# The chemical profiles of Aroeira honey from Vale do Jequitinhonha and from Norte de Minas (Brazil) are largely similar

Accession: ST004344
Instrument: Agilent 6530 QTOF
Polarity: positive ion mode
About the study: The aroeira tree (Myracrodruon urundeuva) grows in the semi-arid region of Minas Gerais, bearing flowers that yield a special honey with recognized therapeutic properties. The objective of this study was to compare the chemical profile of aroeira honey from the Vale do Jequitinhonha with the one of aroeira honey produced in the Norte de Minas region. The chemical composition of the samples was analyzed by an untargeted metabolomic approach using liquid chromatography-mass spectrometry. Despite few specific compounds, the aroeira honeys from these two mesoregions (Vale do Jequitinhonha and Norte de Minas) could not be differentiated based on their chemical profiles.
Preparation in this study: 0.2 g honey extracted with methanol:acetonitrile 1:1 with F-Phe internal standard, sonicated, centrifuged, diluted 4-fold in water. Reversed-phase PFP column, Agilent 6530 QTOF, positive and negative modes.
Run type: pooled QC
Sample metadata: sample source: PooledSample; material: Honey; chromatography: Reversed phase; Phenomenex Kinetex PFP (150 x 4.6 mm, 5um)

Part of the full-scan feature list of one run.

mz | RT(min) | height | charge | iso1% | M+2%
128.952 | 3.20 | 1.4e3 | - | - | -
233.138 | 3.20 | 1.3e3 | - | - | -
182.966 | 3.20 | 1.2e3 | - | - | -
155.019 | 3.21 | 1.6e3 | - | - | -
100.933 | 3.21 | 1.5e3 | - | - | -
315.156 | 3.21 | 1.1e3 | - | - | -
112.996 | 3.21 | 1.1e3 | - | - | -
305.121 | 3.22 | 1.6e3 | - | - | -
114.066 | 3.22 | 1.6e3 | - | - | -
247.038 | 3.22 | 1.3e3 | - | - | -
433.023 | 3.22 | 1.3e3 | - | - | -
301.090 | 3.22 | 1.2e3 | - | - | -
145.008 | 3.23 | 2.3e3 | - | - | -
246.133 | 3.23 | 2.0e3 | - | - | -
162.076 | 3.23 | 1.9e3 | - | - | -
393.298 | 3.24 | 1.8e3 | - | - | -
242.102 | 3.24 | 1.3e3 | - | - | -
234.140 | 3.25 | 4.1e3 | - | - | -
142.994 | 3.25 | 2.1e3 | - | - | -
414.270 | 3.25 | 1.6e3 | - | - | -
329.168 | 3.25 | 1.6e3 | - | - | -
112.956 | 3.25 | 1.2e3 | - | - | -
116.993 | 3.25 | 1.2e3 | - | - | -
133.926 | 3.25 | 1.0e3 | - | - | -
189.013 | 3.26 | 1.9e3 | - | - | -
196.952 | 3.26 | 1.7e3 | - | - | -
359.094 | 3.26 | 1.3e3 | - | - | -
354.138 | 3.26 | 1.1e3 | - | - | -
312.233 | 3.27 | 1.0e3 | - | - | -
168.957 | 3.28 | 1.1e3 | - | - | -
128.985 | 3.28 | 1.0e3 | - | - | -
319.097 | 3.29 | 1.6e3 | - | - | -
274.140 | 3.29 | 1.5e3 | - | - | -
243.940 | 3.30 | 1.5e3 | - | - | -
290.125 | 3.31 | 1.7e3 | - | - | -
279.159 | 3.31 | 1.4e3 | - | - | -
297.241 | 3.31 | 1.2e3 | - | - | -
303.144 | 3.31 | 1.1e3 | - | - | -
273.183 | 3.31 | 1.1e3 | - | - | -
261.095 | 3.32 | 4.8e3 | - | - | -
345.060 | 3.32 | 3.5e3 | - | - | -
161.061 | 3.32 | 1.4e3 | - | - | -
280.103 | 3.32 | 1.3e3 | - | - | -
321.116 | 3.32 | 1.3e3 | - | - | -
189.015 | 3.32 | 1.1e3 | - | - | -
259.040 | 3.32 | 1.1e3 | - | - | -
149.062 | 3.32 | 1.1e3 | - | - | -
142.088 | 3.33 | 1.3e3 | - | - | -
172.097 | 3.34 | 2.0e3 | - | - | -
464.376 | 3.34 | 1.8e3 | 1 | 41 | -
113.000 | 3.34 | 1.3e3 | - | - | -
122.970 | 3.34 | 1.3e3 | - | - | -
368.146 | 3.34 | 1.2e3 | - | - | -
217.069 | 3.35 | 2.8e3 | - | - | -
184.097 | 3.35 | 1.2e3 | - | - | -
141.004 | 3.36 | 1.9e3 | - | - | -
288.107 | 3.36 | 1.1e3 | - | - | -
424.184 | 3.36 | 3.1e3 | 1 | 38 | -
333.116 | 3.36 | 3.0e3 | - | - | -
180.975 | 3.36 | 1.7e3 | - | - | -
319.100 | 3.36 | 1.6e3 | - | - | -
182.081 | 3.37 | 4.7e3 | - | - | -
292.148 | 3.37 | 4.5e3 | - | - | -
130.087 | 3.37 | 2.9e3 | - | - | -
140.108 | 3.37 | 2.1e3 | - | - | -
186.112 | 3.37 | 2.0e3 | - | - | -
160.133 | 3.37 | 1.9e3 | - | - | -
348.165 | 3.37 | 1.7e3 | - | - | -
393.102 | 3.37 | 1.7e3 | - | - | -
144.066 | 3.37 | 1.6e3 | - | - | -
270.098 | 3.37 | 1.6e3 | - | - | -
436.194 | 3.37 | 1.5e3 | - | - | -
258.134 | 3.37 | 1.4e3 | - | - | -
423.151 | 3.37 | 1.1e3 | - | - | -
479.140 | 3.37 | 1.1e3 | - | - | -
185.042 | 3.37 | 1.1e3 | - | - | -
481.153 | 3.37 | 1.1e3 | - | - | -
110.955 | 3.37 | 1.1e3 | - | - | -
509.149 | 3.38 | 4.7e3 | - | - | -
465.122 | 3.38 | 4.4e3 | - | - | -
192.066 | 3.38 | 4.2e3 | - | - | -
378.177 | 3.38 | 3.9e3 | 1 | 31 | -
331.099 | 3.38 | 3.4e3 | - | - | -
142.050 | 3.38 | 3.4e3 | - | - | -
200.128 | 3.38 | 3.3e3 | - | - | -
451.142 | 3.38 | 3.2e3 | - | - | -
460.147 | 3.38 | 3.1e3 | - | - | -
344.135 | 3.38 | 3.0e3 | - | - | -
380.192 | 3.38 | 2.6e3 | - | - | -
154.051 | 3.38 | 2.6e3 | - | - | -
290.160 | 3.38 | 2.4e3 | - | - | -
392.190 | 3.38 | 2.3e3 | 1 | 35 | -
374.180 | 3.38 | 2.3e3 | - | - | -
330.056 | 3.38 | 2.0e3 | - | - | -
210.075 | 3.38 | 2.0e3 | - | - | -
286.090 | 3.38 | 1.7e3 | - | - | -
330.158 | 3.38 | 1.7e3 | - | - | -
490.152 | 3.38 | 1.6e3 | - | - | -
324.154 | 3.38 | 1.6e3 | - | - | -
336.068 | 3.38 | 1.6e3 | - | - | -
